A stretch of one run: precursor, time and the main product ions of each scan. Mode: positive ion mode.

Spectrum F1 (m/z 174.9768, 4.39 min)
135.975|756;148.051|999;153.983|899;156.959|730;156.975|798;169.950|823

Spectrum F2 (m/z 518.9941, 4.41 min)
250.187|178;275.318|176;313.214|188;407.095|156;433.478|171;435.742|245;442.490|173;448.848|190;477.662|188;490.158|185;498.485|317;500.124|176;507.509|999;517.326|284

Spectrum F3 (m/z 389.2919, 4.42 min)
146.080|253;213.165|95;219.924|110;241.188|107;270.243|999;271.263|102;283.149|98;307.898|141;324.028|98;345.062|109;359.071|134;370.889|98;387.133|101;387.197|140

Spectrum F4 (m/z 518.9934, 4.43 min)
275.899|211;405.001|150;410.825|148;424.476|166;451.498|213;470.921|199;472.746|202;497.995|170;498.487|262;499.502|179;500.470|159;501.608|152;507.507|999;507.997|325

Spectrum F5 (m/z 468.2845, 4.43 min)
103.081|643;107.086|380;111.113|396;117.093|999;147.102|894;171.096|412;177.106|396;184.117|457;241.164|368;257.136|372;297.189|392;312.872|643;366.927|400;370.924|356

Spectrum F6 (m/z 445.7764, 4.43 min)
89.059|737;103.075|999;103.100|678;117.092|666;131.063|678;139.048|583;161.116|624;271.089|630;285.172|636;287.080|654;317.887|636;404.844|773;429.673|577;433.827|714

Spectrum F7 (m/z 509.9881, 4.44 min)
89.060|291;103.075|345;177.115|259;223.121|295;268.048|247;321.920|268;347.838|302;351.822|261;426.506|268;473.827|327;498.496|885;507.259|513;507.492|999;507.953|297

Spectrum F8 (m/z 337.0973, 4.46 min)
132.039|852;139.036|705;224.894|999;247.054|529;260.908|852;266.148|911;269.103|686;272.905|568;292.906|941;302.175|705;315.109|402;318.943|382;329.885|823;335.179|215

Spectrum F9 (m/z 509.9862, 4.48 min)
103.075|329;117.089|255;147.109|168;161.118|219;177.113|282;180.105|171;273.189|168;310.852|180;341.236|207;440.006|183;485.494|170;498.488|633;507.276|203;507.500|999

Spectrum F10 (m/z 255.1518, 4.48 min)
139.071|228;153.094|93;194.930|296;195.047|90;195.140|999;199.943|212;204.984|157;209.955|109;210.808|106;235.951|283;236.953|360

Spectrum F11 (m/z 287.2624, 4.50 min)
88.077|11;191.940|10;226.179|13;226.216|999;227.219|136;243.128|10;253.215|12;270.241|123;271.242|12;285.174|12

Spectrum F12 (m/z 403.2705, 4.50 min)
130.056|55;178.064|47;215.121|48;225.070|56;226.215|999;227.219|220;228.222|74;233.120|41;270.241|725;270.310|47;271.245|275;284.224|236;363.857|53;384.214|42

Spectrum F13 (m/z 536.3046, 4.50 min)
90.063|159;102.067|162;103.072|344;140.090|181;147.100|220;293.207|178;378.799|165;407.820|187;465.135|144;511.004|189;517.174|160;533.305|146;533.839|203;536.308|999

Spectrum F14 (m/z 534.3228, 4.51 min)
103.075|999;147.080|505;161.094|553;193.140|596;295.200|446;410.838|505;415.239|467;419.250|575;429.836|714;441.231|532;454.944|591;476.954|467;488.907|473;528.514|618

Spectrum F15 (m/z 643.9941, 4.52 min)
196.098|647;221.080|633;226.893|738;252.065|548;393.336|542;406.119|588;438.485|594;455.293|731;477.275|607;508.948|627;516.285|751;524.960|725;595.566|581;621.998|999

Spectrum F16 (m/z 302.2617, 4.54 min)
94.069|94;95.086|73;96.106|69;226.215|610;227.219|112;234.221|78;237.243|123;246.225|82;264.231|238;266.246|999;267.247|144;284.220|140;284.258|124;302.263|279

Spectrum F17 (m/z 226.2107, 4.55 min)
176.000|999;215.023|901

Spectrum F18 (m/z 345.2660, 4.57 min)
146.079|16;226.216|999;227.219|136

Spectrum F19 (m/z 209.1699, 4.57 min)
85.097|299;85.109|252;96.079|225;114.102|247;116.078|324;130.082|263;144.101|999;146.119|351;158.094|318;172.093|236;173.101|266;182.935|214;190.107|538;191.108|324

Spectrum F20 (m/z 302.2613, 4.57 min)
109.098|185;135.092|152;185.150|213;193.945|207;200.196|171;226.215|455;236.256|181;237.243|183;240.985|154;257.106|158;266.246|999;281.074|253;284.263|544;288.081|183

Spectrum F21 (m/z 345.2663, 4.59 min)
206.029|46;212.932|47;226.216|999;226.265|46;227.215|140;240.229|86;241.232|50;243.918|38;247.067|50;252.992|56;272.075|59;281.105|54;299.960|48;313.013|49

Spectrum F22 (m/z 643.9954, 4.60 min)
133.083|913;191.134|533;243.089|500;258.075|653;265.104|506;387.126|519;390.903|693;415.231|700;420.840|813;429.855|473;584.084|679;611.346|546;614.170|740;641.322|999

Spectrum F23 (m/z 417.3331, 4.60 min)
90.940|570;99.041|703;103.072|591;117.091|576;139.048|795;158.968|640;215.890|563;245.138|640;271.011|816;320.885|717;339.887|999;351.910|661;357.216|598;415.120|654

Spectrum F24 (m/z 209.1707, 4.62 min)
98.970|624;144.101|739;149.095|490;175.891|192;183.933|730;190.103|980;200.137|999;200.858|115

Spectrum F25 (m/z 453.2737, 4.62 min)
89.064|196;103.076|454;117.089|416;133.097|273;147.102|999;179.129|190;187.111|243;191.121|200;215.785|219;251.180|189;311.888|224;333.825|224;439.155|220;451.272|306

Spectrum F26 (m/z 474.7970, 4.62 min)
103.075|999;117.088|543;147.101|444;149.089|248;175.128|280;177.109|634;191.125|250;203.061|295;209.127|220;251.905|222;304.691|361;434.817|295;473.240|220;474.793|345

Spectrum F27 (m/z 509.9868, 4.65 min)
103.076|999;117.092|260;133.086|391;158.094|149;177.111|386;191.126|269;205.142|225;231.907|154;321.926|259;322.888|158;434.481|161;498.495|357;498.603|157;507.496|482

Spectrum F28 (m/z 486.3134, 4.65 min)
87.074|246;103.075|999;104.082|234;117.084|234;133.085|413;133.114|317;177.114|287;193.106|248;205.141|271;251.912|292;368.280|239;429.837|289;438.980|301;448.848|329

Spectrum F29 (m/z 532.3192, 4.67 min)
87.047|376;103.071|829;117.096|503;133.086|726;147.100|999;202.123|350;283.180|323;332.990|318;351.768|300;418.881|300;451.478|339;498.511|390;507.519|485;519.997|442

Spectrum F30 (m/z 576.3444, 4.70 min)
103.074|999;117.090|853;147.102|649;177.111|344;191.127|391;230.163|233;233.136|218;280.690|225;283.033|247;297.186|225;320.852|227;404.236|243;573.363|207;574.317|395

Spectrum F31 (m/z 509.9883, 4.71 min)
103.074|131;117.116|111;131.075|118;141.092|112;172.016|111;177.111|193;451.478|165;456.802|105;477.266|111;482.835|106;498.490|440;498.997|160;507.499|999;508.328|107

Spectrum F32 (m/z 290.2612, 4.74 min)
109.100|308;149.090|52;163.068|280;167.014|292;170.121|312;181.097|84;217.052|404;238.962|416;242.253|276;245.139|180;265.220|72;268.898|404;273.186|999;288.294|627

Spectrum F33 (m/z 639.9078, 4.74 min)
103.074|919;116.090|536;117.088|725;131.104|479;133.089|555;147.099|969;185.132|406;199.091|566;221.143|395;251.082|555;366.353|490;449.859|399;637.370|999;638.372|391

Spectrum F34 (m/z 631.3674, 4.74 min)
87.043|999;103.063|340;133.082|788;175.094|600;177.108|607;191.132|455;219.101|477;221.134|696;408.822|370;415.243|363;522.140|344;587.357|407;598.284|378;628.894|581

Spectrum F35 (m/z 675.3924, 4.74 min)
83.055|270;89.059|999;103.075|268;117.092|800;133.084|600;173.000|268;190.125|345;207.050|280;223.161|291;239.167|291;269.191|268;396.038|262;621.285|265;673.430|303

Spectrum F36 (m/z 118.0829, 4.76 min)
102.970|242;115.502|257;118.085|999

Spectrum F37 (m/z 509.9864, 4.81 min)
89.062|432;133.088|385;178.113|192;283.176|277;283.209|199;325.798|216;387.202|231;434.708|268;452.861|294;452.986|223;498.502|340;507.496|999;508.001|420;508.251|195

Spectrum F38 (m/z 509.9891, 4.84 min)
80.053|139;89.057|312;124.083|150;129.091|163;155.097|241;226.071|150;311.848|204;328.116|136;392.981|150;498.493|559;506.796|245;507.326|146;507.496|999;508.325|158

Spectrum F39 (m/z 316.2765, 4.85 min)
95.083|29;120.076|25;197.187|47;242.908|39;250.251|79;250.299|30;251.257|25;262.248|32;263.237|55;278.248|80;280.261|999;281.264|256;298.272|252;299.277|111

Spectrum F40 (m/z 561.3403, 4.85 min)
89.059|428;103.073|999;117.090|612;133.085|588;147.102|730;161.120|269;177.112|330;191.126|188;218.133|161;221.137|143;231.136|149;489.811|145;506.220|157;559.326|194

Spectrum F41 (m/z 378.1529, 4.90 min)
153.090|57;161.096|58;227.138|59;240.232|126;245.134|44;259.148|45;271.916|47;325.654|62;338.198|55;346.995|45;351.369|47;354.882|45;360.149|999;361.154|253

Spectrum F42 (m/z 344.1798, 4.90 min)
95.084|65;162.019|999;162.055|43;163.081|37;199.096|35;226.222|55;227.062|41;233.011|37;240.229|119;264.115|36;290.886|37;303.165|37;309.204|51;316.930|42

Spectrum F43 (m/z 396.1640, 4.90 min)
79.055|30;89.060|30;104.077|24;214.009|24;242.237|18;260.024|20;283.845|25;285.189|18;314.878|20;320.887|21;360.150|374;361.159|86;378.160|999;379.165|127

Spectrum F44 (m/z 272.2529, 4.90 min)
183.176|88;184.185|125;193.195|80;223.265|24;224.234|68;225.245|93;230.927|81;236.231|61;237.220|58;254.247|999;255.251|263;256.246|39;256.818|32;266.911|55

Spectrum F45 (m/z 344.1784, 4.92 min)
162.019|999;163.022|57;163.071|38;226.218|38;227.196|35;240.230|176;254.872|40;264.032|37;279.172|39;281.825|36;288.135|39;324.266|41;326.264|34;328.156|39

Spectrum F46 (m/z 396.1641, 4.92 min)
94.061|36;237.188|35;260.149|32;266.175|32;302.194|42;306.070|43;352.665|36;360.151|318;361.163|48;362.147|53;378.162|999;379.165|172;380.169|100;394.303|35

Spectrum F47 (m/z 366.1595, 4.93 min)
153.098|600;202.109|648;234.919|783;243.867|464;259.044|999;261.094|544;326.906|519;334.151|272;335.106|88;337.333|184;364.219|663

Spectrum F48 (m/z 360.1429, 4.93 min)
171.029|115;189.083|136;226.216|999;226.271|117;227.214|105;240.165|112;253.920|170;264.839|146;269.030|133;282.132|97;288.981|97;322.210|107;329.883|110;358.301|136

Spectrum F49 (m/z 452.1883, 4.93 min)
87.076|319;175.080|468;229.144|284;344.825|298;352.875|368;360.142|586;361.152|361;378.164|888;379.162|569;396.168|999;406.101|295;410.494|395;433.259|291;450.241|309

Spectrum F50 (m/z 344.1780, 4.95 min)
143.097|171;162.021|999;189.104|224;202.105|150;226.206|167;230.927|171;240.234|192;241.232|213;249.102|213;261.098|194;276.904|219;324.170|178;326.894|140;331.896|180

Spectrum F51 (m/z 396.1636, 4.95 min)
99.083|114;143.092|87;232.934|99;268.978|90;273.117|88;275.111|83;284.183|90;345.885|90;360.153|697;361.152|101;362.894|79;378.163|999;380.165|155;394.290|84

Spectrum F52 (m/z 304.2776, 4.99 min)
135.118|545;219.203|627;240.270|636;263.011|578;268.206|206;269.267|479;273.120|768;273.933|793;286.274|999;293.040|586

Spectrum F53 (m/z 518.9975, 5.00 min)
131.105|253;133.086|289;157.089|311;177.116|550;209.130|396;250.002|261;255.056|255;312.964|264;320.908|311;372.823|384;454.931|342;498.483|802;507.496|999;516.495|412

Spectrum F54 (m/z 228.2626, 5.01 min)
142.995|910;163.951|937;209.956|999

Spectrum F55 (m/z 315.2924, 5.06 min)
81.068|78;254.247|999;255.259|87;259.083|54;262.898|70;268.108|44;275.905|93;279.891|92;295.919|52;298.270|233;299.119|56;307.176|106;307.883|106

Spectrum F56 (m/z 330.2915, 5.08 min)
119.086|117;141.065|109;259.202|154;263.234|112;264.271|417;292.260|131;293.307|122;294.276|999;295.281|297;305.927|197;307.923|131;310.906|117;312.287|405;313.308|105

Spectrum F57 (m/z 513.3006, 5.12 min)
89.059|719;117.093|289;124.076|136;131.068|206;133.086|999;146.096|226;155.097|140;159.098|171;177.112|411;178.111|164;233.068|171;283.173|296;498.686|129;511.374|145

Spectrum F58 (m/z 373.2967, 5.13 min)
254.247|999;255.250|181;256.252|15

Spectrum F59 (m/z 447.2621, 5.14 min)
149.091|394;153.098|466;181.079|555;192.083|524;251.155|511;283.882|430;296.146|453;304.844|515;307.267|820;359.809|524;369.405|435;444.757|390;445.321|596;445.373|999

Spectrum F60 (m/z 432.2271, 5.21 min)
119.085|999;135.079|498;202.106|94;277.985|129;281.142|159;298.274|217;357.218|103;388.904|97;390.238|101;413.326|115;415.213|893;416.212|142;417.249|91;422.933|111

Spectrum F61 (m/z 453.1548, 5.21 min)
89.055|541;99.046|569;103.075|999;117.091|425;129.081|462;147.103|677;189.125|444;191.127|462;205.141|471;253.163|569;265.093|471;294.828|448;352.976|429;409.268|747

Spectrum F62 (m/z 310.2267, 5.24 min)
137.099|632;141.064|951;197.052|632;206.139|863;225.107|520;247.874|807;248.937|400;277.934|296;297.814|344;300.166|559;307.920|999

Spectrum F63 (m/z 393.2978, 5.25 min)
103.074|392;184.025|295;224.886|392;228.207|295;248.136|348;261.127|400;269.101|429;290.242|999;335.300|841;360.656|400;371.687|441;374.149|392;378.883|356;385.195|396

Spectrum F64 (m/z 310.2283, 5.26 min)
91.068|247;167.111|443;192.925|247;202.901|259;203.912|531;223.930|284;242.905|468;266.952|368;272.877|213;291.146|414;294.908|263;299.902|999

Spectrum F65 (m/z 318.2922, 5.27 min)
120.103|124;121.096|146;192.137|85;206.883|149;232.040|112;249.107|103;264.267|110;282.278|310;285.048|88;288.930|132;300.296|163;301.969|110;316.313|123;318.296|999

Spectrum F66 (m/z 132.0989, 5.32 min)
113.966|301;132.101|999

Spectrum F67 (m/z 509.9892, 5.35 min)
95.010|274;103.072|999;117.090|567;147.100|570;177.116|274;189.098|519;209.134|371;221.137|298;256.077|257;325.129|276;330.400|325;424.476|281;498.605|274;507.498|696

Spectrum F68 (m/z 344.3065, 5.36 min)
225.222|112;243.248|52;263.275|54;278.280|188;282.271|55;290.279|66;296.293|57;308.293|999;308.711|61;309.297|186;326.301|331;327.315|93;328.310|88;337.169|76

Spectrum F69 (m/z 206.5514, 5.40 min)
105.031|999;152.958|50;160.986|77;161.997|41;179.005|51;180.001|78;184.008|60;188.976|50;195.050|273;196.969|40;197.012|199;198.014|51;200.012|40;204.057|208

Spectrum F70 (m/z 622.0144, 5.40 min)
133.083|310;149.060|191;197.014|163;228.914|157;311.123|153;327.198|229;331.952|236;337.106|425;469.043|512;470.049|334;540.007|370;541.010|209;619.225|849;620.229|999

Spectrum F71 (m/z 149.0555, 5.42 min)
105.032|155;113.961|44;149.058|999

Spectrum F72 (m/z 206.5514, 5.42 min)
105.034|999;106.034|228;170.966|88;179.000|129;180.014|265;188.966|437;195.054|257;196.899|185;197.007|319;197.083|319;204.059|375

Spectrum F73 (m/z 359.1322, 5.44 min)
136.922|245;154.930|145;172.940|152;190.954|283;208.961|111;229.079|82;239.046|72;305.111|70;323.116|119;324.129|71;330.965|100;341.127|999;342.133|170;343.130|85

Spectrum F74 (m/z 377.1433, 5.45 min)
109.099|94;136.921|92;147.103|105;192.876|97;208.973|99;243.178|96;305.101|94;323.121|142;341.127|999;342.135|175;343.230|121;359.135|452;360.140|166;375.237|102

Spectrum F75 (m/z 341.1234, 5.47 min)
113.130|204;136.918|261;190.947|417;193.020|152;208.964|595;239.195|382;297.161|291;304.963|408;321.896|339;323.101|239;325.181|217;339.067|213;339.248|413;341.127|999

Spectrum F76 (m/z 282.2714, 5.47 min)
122.065|620;133.080|500;181.081|582;202.944|531;208.959|462;215.899|999;244.911|436;252.265|481;264.271|398;267.706|120

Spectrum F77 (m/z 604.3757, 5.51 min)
103.075|999;117.088|632;131.107|617;133.085|874;147.100|581;175.130|828;233.069|414;241.140|485;281.098|378;293.188|471;380.230|382;399.230|475;436.359|442;437.229|392

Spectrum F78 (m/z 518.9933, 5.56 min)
90.062|238;103.071|357;117.091|424;133.086|499;161.121|410;177.110|305;293.205|224;336.719|246;395.460|266;491.283|260;498.490|488;503.435|240;507.495|999;511.348|238

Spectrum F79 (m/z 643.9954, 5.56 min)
87.040|861;117.096|678;123.079|798;133.085|913;166.089|683;177.115|999;212.124|615;227.126|861;308.985|534;325.133|597;424.198|781;475.238|638;623.369|741;627.428|563

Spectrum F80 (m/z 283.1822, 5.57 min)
109.061|715;151.074|742;169.159|999;181.055|531;247.206|816;249.110|174;264.201|312;265.245|211;266.958|449;271.163|147

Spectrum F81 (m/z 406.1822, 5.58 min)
161.117|127;211.059|123;230.934|82;270.968|81;296.842|86;299.206|88;312.211|81;343.257|100;360.136|83;370.891|82;386.031|95;388.183|999;389.184|209;390.191|160

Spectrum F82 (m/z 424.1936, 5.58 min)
177.981|67;184.094|64;232.000|56;287.192|63;319.178|56;380.202|80;388.180|386;390.186|56;405.159|74;406.193|999;407.199|202;407.316|61;408.181|130;424.200|388

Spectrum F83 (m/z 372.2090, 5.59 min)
162.020|999;180.028|103;219.224|98;231.047|56;254.257|55;263.235|55;268.267|63;274.023|66;281.093|91;291.162|66;304.958|63;338.378|56;359.934|85;362.434|118

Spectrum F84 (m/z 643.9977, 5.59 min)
89.061|184;117.096|145;133.082|161;155.105|175;193.096|144;207.130|165;235.152|148;283.183|214;303.122|178;361.228|160;420.847|160;424.199|305;618.780|150;644.006|999

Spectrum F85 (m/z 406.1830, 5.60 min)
169.040|75;187.025|53;190.961|46;195.994|54;250.007|62;269.258|52;288.891|64;298.850|73;332.216|48;388.183|999;388.306|49;389.186|249;390.183|95;404.220|51

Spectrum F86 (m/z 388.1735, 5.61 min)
203.093|406;231.116|323;254.244|999;269.268|397;274.900|249;296.907|345;302.075|249;318.232|249;324.871|266;329.996|323;350.990|249;370.840|462;371.845|423;381.070|432

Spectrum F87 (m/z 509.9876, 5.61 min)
89.060|699;103.075|608;133.083|999;143.086|586;146.095|659;147.101|995;205.140|513;236.176|481;294.042|500;388.165|540;453.941|477;498.498|754;507.479|509;507.515|622

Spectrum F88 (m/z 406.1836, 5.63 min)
99.042|92;177.070|62;243.084|73;246.141|62;253.178|70;259.109|79;264.214|68;268.263|246;274.050|75;287.185|79;388.184|999;388.688|78;389.184|225;390.178|157

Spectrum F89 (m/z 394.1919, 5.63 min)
149.059|811;179.082|660;199.172|717;224.096|933;235.117|613;245.067|698;247.086|679;268.153|688;281.240|613;308.925|867;317.878|754;357.847|613;375.865|622;392.220|999

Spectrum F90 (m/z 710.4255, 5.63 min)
89.059|362;103.076|999;129.103|323;133.086|332;167.112|281;175.129|305;181.125|359;221.142|326;258.145|341;431.165|302;615.808|293;707.488|302;707.968|918;708.430|419

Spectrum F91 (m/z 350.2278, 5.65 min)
101.058|28;140.037|999;141.035|71;142.039|40;177.002|18;269.927|18;277.217|19;291.084|18;297.249|20;314.201|18;317.948|28;320.147|19;320.899|18;335.229|20

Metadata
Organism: Homo sapiens
Acquired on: maXis
Run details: clinical group: healthy; material: facial skin swab; method: C18 reverse phase, ESI positive, maXis; extract: ethanol-water 1:1
Data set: Shiseido skin samples
Keywords: skin, beauty products
MassIVE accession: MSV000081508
